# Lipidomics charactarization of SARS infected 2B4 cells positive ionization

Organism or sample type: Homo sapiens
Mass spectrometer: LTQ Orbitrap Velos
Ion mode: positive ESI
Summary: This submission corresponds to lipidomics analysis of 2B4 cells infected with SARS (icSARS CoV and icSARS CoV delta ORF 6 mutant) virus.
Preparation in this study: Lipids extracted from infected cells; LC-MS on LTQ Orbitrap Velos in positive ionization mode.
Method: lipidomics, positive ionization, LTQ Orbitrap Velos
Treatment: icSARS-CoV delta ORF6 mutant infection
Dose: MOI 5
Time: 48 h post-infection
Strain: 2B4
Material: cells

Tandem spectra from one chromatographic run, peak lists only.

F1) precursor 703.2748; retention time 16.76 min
199.0166|6;
235.0467|24;
383.0965|23;
433.1611|4;
469.1951|19;
531.1384|6;
617.2464|100;
685.4208|6

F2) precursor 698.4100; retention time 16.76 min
121.0646|24;
147.0802|12;
149.0960|4;
151.0154|22;
152.0187|5;
153.0124|100;
165.0908|12;
247.2051|30;
291.2312|20

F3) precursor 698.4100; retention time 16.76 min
150.9263|6;
152.9700|31;
165.0789|6;
191.0556|5;
197.0251|7;
209.0531|8;
235.0846|6;
241.0214|9;
247.1716|12;
253.0918|4;
255.1334|5;
283.0309|6;
284.0479|4;
285.0506|45;
291.2079|64;
292.2216|7;
293.2018|5;
317.2276|6;
329.0789|16;
335.2046|28;
373.1159|8;
379.3093|4;
423.2628|4;
554.2884|5;
555.2509|52;
680.6865|7;
681.4393|100

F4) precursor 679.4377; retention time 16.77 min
239.1106|24;
252.1330|18;
283.1392|16;
296.1626|60;
310.1927|14;
340.2172|31;
354.2317|11;
383.2719|15;
384.2443|26;
396.2857|20;
427.3112|33;
440.3397|59;
441.3242|15;
471.3124|42;
484.3547|18;
485.3465|12;
515.3542|35;
528.3802|100;
531.3315|12;
544.4172|14;
545.3526|23;
559.3570|11;
572.4059|19;
588.4353|38;
603.3958|15;
616.4289|24;
661.4871|13;
662.4383|41

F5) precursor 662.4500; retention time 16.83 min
161.0388|5;
165.0658|5;
191.0785|4;
205.0712|6;
209.1069|5;
235.1009|13;
247.2296|8;
249.1042|25;
255.1374|5;
279.1079|7;
291.2255|46;
293.1356|10;
305.2417|10;
317.2629|5;
335.2321|26;
337.1814|5;
349.2240|6;
505.2832|8;
519.3176|29;
602.4603|4;
644.6132|9;
645.4785|100

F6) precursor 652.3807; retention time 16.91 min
150.9359|37;
165.0295|12;
184.0112|28;
195.0128|12;
209.0507|18;
233.1104|5;
235.0966|5;
239.0210|12;
247.1641|11;
253.0988|8;
259.1308|24;
260.1415|5;
279.1866|5;
283.0210|48;
291.1879|52;
297.1228|5;
317.2177|5;
327.0594|20;
335.2224|37;
371.0628|6;
467.3474|4;
508.3909|6;
509.2122|100;
509.9300|5;
634.5833|18;
635.4059|80

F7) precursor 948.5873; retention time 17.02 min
273.1485|6;
313.2317|17;
401.2072|5;
473.3023|14;
513.3909|29;
601.3419|6;
673.4241|15;
713.4871|26;
801.4692|6;
913.6000|100;
931.6313|10

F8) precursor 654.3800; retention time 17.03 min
150.9602|24;
152.9514|34;
165.0363|13;
209.0385|19;
233.1103|24;
240.9890|8;
247.1806|15;
253.0998|8;
259.1289|30;
283.0453|21;
284.0485|14;
285.0293|45;
291.2106|59;
292.2195|25;
317.2076|8;
327.0726|8;
329.0934|19;
335.2207|47;
336.2255|16;
379.2395|11;
509.2171|18;
510.2348|48;
511.2322|100;
518.3087|8;
597.3498|38;
598.3666|27;
636.3575|62;
637.3706|94

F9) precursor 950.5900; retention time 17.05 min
313.2114|7;
314.1924|6;
473.2519|5;
474.2638|6;
475.2962|5;
513.3611|7;
514.3475|12;
515.3626|10;
674.4071|5;
675.4242|9;
714.4778|6;
715.4774|17;
803.4669|4;
915.5582|100;
933.5339|12

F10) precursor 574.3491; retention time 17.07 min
184.0324|100;
184.9077|4;
431.2523|5;
485.3565|92;
529.3854|7;
539.3737|8;
556.2439|7;
557.4110|30

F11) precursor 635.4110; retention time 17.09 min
239.1069|19;
252.1367|20;
283.1407|11;
292.1655|11;
296.1833|50;
310.2144|19;
312.1895|12;
340.2245|43;
378.1956|11;
383.2707|19;
396.3008|28;
424.3022|12;
427.2692|35;
440.3371|17;
441.3373|37;
471.3248|66;
484.3691|100;
487.2989|13;
500.3828|11;
501.3190|23;
515.3547|11;
528.3940|18;
529.3875|12;
544.4138|32;
559.3796|29;
572.4069|29;
617.4083|37;
618.4277|53

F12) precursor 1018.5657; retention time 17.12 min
265.1135|7;
401.1721|8;
493.2477|50;
549.3262|41;
601.3851|9;
628.4404|5;
728.5314|10;
777.4009|100;
793.4768|5;
810.0189|4;
828.5761|7;
833.5067|68;
928.5823|10;
992.6315|5;
1000.5415|10;
1001.5432|36

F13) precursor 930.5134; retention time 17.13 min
259.1775|18;
270.2021|26;
279.1550|22;
313.3070|32;
513.4194|22;
535.3839|37;
561.4241|21;
602.0649|23;
655.2562|34;
670.5580|36;
687.7787|23;
703.3581|37;
745.5534|19;
761.5919|25;
779.4124|40;
795.5382|34;
819.5750|35;
829.8276|21;
850.6507|22;
853.2979|29;
874.3505|20;
876.6674|25;
886.8065|18;
894.4658|21;
895.5752|59;
912.5870|100;
913.6820|92;
921.2933|22

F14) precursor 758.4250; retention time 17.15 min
184.0237|30;
289.1626|5;
339.9093|7;
493.2651|100;
529.4390|5;
573.3391|12;
740.8242|32;
741.4399|86;
742.0909|5

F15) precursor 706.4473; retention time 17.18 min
184.0305|15;
235.0590|10;
279.0762|5;
305.2157|13;
349.2262|6;
549.3127|8;
633.3975|6;
637.4657|6;
655.3984|5;
671.4609|14;
688.4995|9;
689.4742|100

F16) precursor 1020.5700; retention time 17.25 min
265.0346|7;
493.2440|25;
494.2944|28;
495.2559|19;
549.3042|17;
550.3201|27;
551.3002|27;
777.4791|9;
778.3821|53;
779.4976|100;
834.4792|30;
835.4512|77;
985.5385|5;
1002.5525|8;
1003.4974|37

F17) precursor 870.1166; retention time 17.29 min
339.9980|16;
496.1038|100;
514.0746|10;
853.1668|19

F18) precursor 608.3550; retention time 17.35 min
150.9422|22;
165.0304|10;
194.9864|6;
209.0288|9;
238.9950|6;
253.0555|6;
283.0383|30;
291.1798|29;
327.0534|7;
335.2182|13;
465.1656|100;
552.3349|6;
591.3433|43

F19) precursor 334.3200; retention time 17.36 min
122.0770|38;
123.0755|12;
284.3435|7;
285.3274|100;
286.3390|5;
315.3336|59

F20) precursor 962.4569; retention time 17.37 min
227.0249|15;
325.1507|5;
327.1574|7;
419.2751|6;
475.2433|13;
511.2179|13;
569.3019|12;
609.4199|7;
641.2993|8;
661.3978|7;
741.4169|11;
759.4129|29;
795.3781|58;
833.4145|7;
927.4644|28;
945.4517|100

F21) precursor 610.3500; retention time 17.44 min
121.0648|21;
133.0858|5;
147.0802|7;
151.0155|32;
152.0188|8;
153.0126|100;
165.0909|25;
197.0386|6;
209.1170|8;
247.2054|22;
291.2315|27;
292.2353|5

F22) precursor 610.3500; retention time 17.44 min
150.9399|7;
152.9271|21;
165.0215|12;
196.9905|4;
209.0616|10;
240.9987|5;
253.0535|7;
283.0271|7;
284.0373|5;
285.0315|28;
291.1738|30;
292.1633|6;
329.0639|6;
335.2245|14;
355.0393|5;
465.2063|9;
466.1900|24;
467.1682|100;
592.3124|16;
593.3289|47

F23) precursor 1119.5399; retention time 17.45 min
107.0484|3;
133.0646|13;
135.0802|29;
139.0727|11;
145.0646|3;
147.0806|7;
149.0956|3;
151.0724|32;
153.0882|12;
159.0796|4;
163.0755|2;
165.0880|7;
173.0960|16;
175.1117|2;
189.0914|5;
191.1065|4;
203.1064|3;
207.1018|3;
209.1168|35;
219.1021|5;
221.1168|19;
297.1486|5;
325.1788|13;
337.1794|7;
505.2561|3;
662.5079|2;
1075.5504|6;
1119.5426|100

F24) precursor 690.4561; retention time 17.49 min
543.3295|5;
561.3251|16;
599.3898|42;
617.3652|100;
655.4429|28;
673.4404|32

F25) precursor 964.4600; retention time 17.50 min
227.0987|6;
229.0084|13;
325.2478|6;
327.2158|6;
419.2288|11;
475.2763|11;
513.2042|13;
551.3570|4;
569.3021|13;
609.3497|7;
643.2865|9;
663.3190|5;
741.4567|12;
743.4310|8;
759.4415|28;
761.4893|11;
796.4474|11;
797.3879|73;
835.4810|10;
929.5289|31;
947.4849|100

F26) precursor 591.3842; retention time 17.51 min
208.1307|9;
239.1556|19;
252.1648|10;
264.1800|8;
266.1855|6;
283.1707|9;
292.1774|7;
296.1958|49;
334.1684|17;
339.2111|9;
380.2836|9;
383.3053|20;
396.3137|9;
397.3075|7;
410.3183|9;
427.3022|50;
440.3427|100;
443.2809|11;
456.3583|7;
457.3116|17;
471.3281|9;
484.4052|11;
485.3814|27;
500.3886|17;
515.4025|44;
528.3653|22;
573.4465|8;
574.4091|30

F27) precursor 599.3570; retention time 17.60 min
221.0634|16;
313.2442|4;
323.1618|5;
347.1817|4;
395.2289|10;
437.2596|37;
543.3193|100;
581.3108|13;
582.3874|10

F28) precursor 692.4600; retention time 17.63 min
184.0135|30;
291.1850|5;
305.3018|8;
545.3395|7;
551.4551|4;
562.3060|5;
563.2803|29;
578.4107|8;
600.3892|6;
601.3903|43;
618.4351|17;
619.3748|100;
657.4395|38;
674.4161|31;
675.4390|100

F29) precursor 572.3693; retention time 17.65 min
184.0337|98;
554.4044|100;
555.4028|14

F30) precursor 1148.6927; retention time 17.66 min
101.0596|10;
111.0438|39;
129.0543|41;
147.0648|15;
183.1011|71;
201.1117|100;
209.1175|5;
255.1585|66;
273.1689|23;
313.2368|57;
401.2171|17

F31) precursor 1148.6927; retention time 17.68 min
273.1250|5;
313.1902|16;
401.2125|9;
473.2730|12;
513.3759|26;
601.3381|9;
673.4070|20;
713.4653|33;
801.4832|11;
873.5100|18;
913.5872|31;
1001.6384|8;
1113.7146|100;
1131.4470|12

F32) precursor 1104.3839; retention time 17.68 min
149.0230|100;
193.0493|82;
199.0749|30;
217.0855|22;
235.0960|43;
253.1055|5;
261.1129|8;
303.1617|6;
341.0636|15;
359.0746|25;
383.1120|13;
385.0888|16;
391.1161|4;
401.1225|30;
427.1379|37;
429.3893|4;
469.1824|10;
533.1065|6;
575.1557|11;
619.1813|11;
661.2220|6;
1001.2719|5;
1053.5996|4;
1087.3352|5

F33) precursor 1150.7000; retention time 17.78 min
313.1875|8;
314.1876|5;
401.1826|4;
473.2916|5;
474.2827|5;
513.3575|9;
514.3622|11;
515.3723|6;
673.4105|4;
674.4323|8;
675.4100|7;
713.4745|6;
714.4895|12;
715.4744|15;
803.4611|5;
874.5552|6;
875.5505|14;
914.6143|7;
915.6120|20;
1003.6741|5;
1115.6677|100

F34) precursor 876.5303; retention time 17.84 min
201.0602|13;
255.1343|6;
313.2023|46;
401.1971|51;
513.3705|82;
529.2955|11;
601.3453|58;
713.4747|100;
729.4034|17;
841.5441|49;
858.6401|6;
859.5496|24

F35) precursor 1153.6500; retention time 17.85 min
129.0541|1;
183.1012|2;
201.1115|1;
255.1591|1;
369.1557|1;
423.2018|2;
441.2097|3;
477.2428|1;
481.2747|3;
495.2566|5;
535.3215|3;
623.3018|2;
641.3126|13;
642.3178|2;
681.3797|12;
682.3898|2;
695.3587|11;
696.3597|2;
735.4277|12;
736.4305|1;
841.4173|12;
842.4133|1;
881.4857|11;
882.4878|2;
895.4636|9;
935.5327|8;
1081.5887|2;
1153.6467|100

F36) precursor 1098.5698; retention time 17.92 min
419.2332|11;
569.3601|13;
703.3775|100;
813.5152|6;
853.5595|12;
947.4787|4;
987.5259|100

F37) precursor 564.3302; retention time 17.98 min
150.9765|14;
209.0588|8;
283.0451|10;
291.2292|6;
335.2102|5;
421.1482|100;
547.2722|25

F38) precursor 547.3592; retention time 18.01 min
252.1553|6;
264.1789|5;
290.1819|9;
292.1816|6;
308.2093|4;
339.2596|12;
352.2089|10;
353.2859|7;
357.2648|4;
366.3105|12;
371.2785|8;
378.2282|28;
383.2611|30;
396.3121|45;
399.2677|17;
401.2729|4;
411.3270|4;
412.3234|5;
413.2736|20;
424.3384|18;
427.2730|12;
440.4984|9;
441.3528|78;
456.3522|9;
471.3701|100;
484.3096|28;
529.4749|4;
530.3770|25

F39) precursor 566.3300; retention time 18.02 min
109.0226|8;
121.0645|29;
147.0798|6;
151.0153|11;
153.0123|100;
153.0481|8;
165.0906|26;
197.0384|5;
209.1165|10;
247.2051|19;
291.2310|21

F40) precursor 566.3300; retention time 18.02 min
152.9633|14;
209.0526|9;
285.0538|9;
291.2005|7;
328.2465|6;
335.2235|7;
422.1926|7;
423.1581|100;
428.4040|13;
549.3254|30

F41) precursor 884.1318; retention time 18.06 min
339.9819|15;
510.0981|100;
528.0867|10;
867.0534|9

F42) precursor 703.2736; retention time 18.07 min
198.9984|9;
235.0266|14;
383.0859|19;
433.1450|5;
469.1829|16;
531.0881|8;
617.1884|100;
685.3181|5

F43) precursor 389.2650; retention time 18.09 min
129.0486|24;
315.2121|100;
315.8473|5;
319.1769|10;
333.1621|7;
343.1959|10

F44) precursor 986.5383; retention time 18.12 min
535.2625|4;
665.3768|5;
741.4199|5;
759.4501|14;
819.5188|10;
857.4922|6;
927.5714|5;
951.5966|16;
969.5172|100

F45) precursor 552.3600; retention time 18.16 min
120.9660|12;
164.0080|14;
184.0731|100;
185.0768|35;
186.0775|24;
389.3044|18;
411.2859|10;
509.2629|13

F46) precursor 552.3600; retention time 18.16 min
163.9469|5;
184.0288|100;
185.0020|42;
186.0172|26;
411.3085|8;
429.2942|5;
509.2631|100;
534.3205|8

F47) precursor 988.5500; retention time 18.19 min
536.3262|5;
743.4635|4;
821.4877|7;
929.4464|5;
953.5696|20;
970.6302|11;
971.5546|100

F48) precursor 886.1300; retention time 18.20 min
339.9769|14;
341.0721|6;
341.9991|10;
510.1027|80;
511.0877|23;
512.0994|100;
524.3096|7;
528.1600|6;
530.1219|15;
574.3741|9;
867.7009|5;
868.6566|14;
869.3573|14

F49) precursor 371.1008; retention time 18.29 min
91.0574|5;
285.0092|33;
287.1638|31;
315.1585|100;
355.0693|13

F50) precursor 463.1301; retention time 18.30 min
196.0435|4;
197.0202|6;
236.9455|8;
285.0529|5;
333.2443|6;
347.2168|7;
351.2045|32;
353.2015|43;
375.2878|6;
389.1791|100;
417.3326|15;
427.2791|6;
427.3156|5;
435.3246|8

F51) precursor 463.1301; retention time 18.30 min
196.9754|7;
347.2711|5;
381.3125|7;
388.3029|5;
389.1692|100;
390.1385|5;
406.2868|4;
407.1918|23;
416.2752|5;
417.3213|19;
419.1957|7;
420.3142|12;
425.3236|10;
427.2709|22;
431.3112|17;
435.2938|8;
444.3590|11;
445.3059|37;
446.2575|11;
454.6637|7
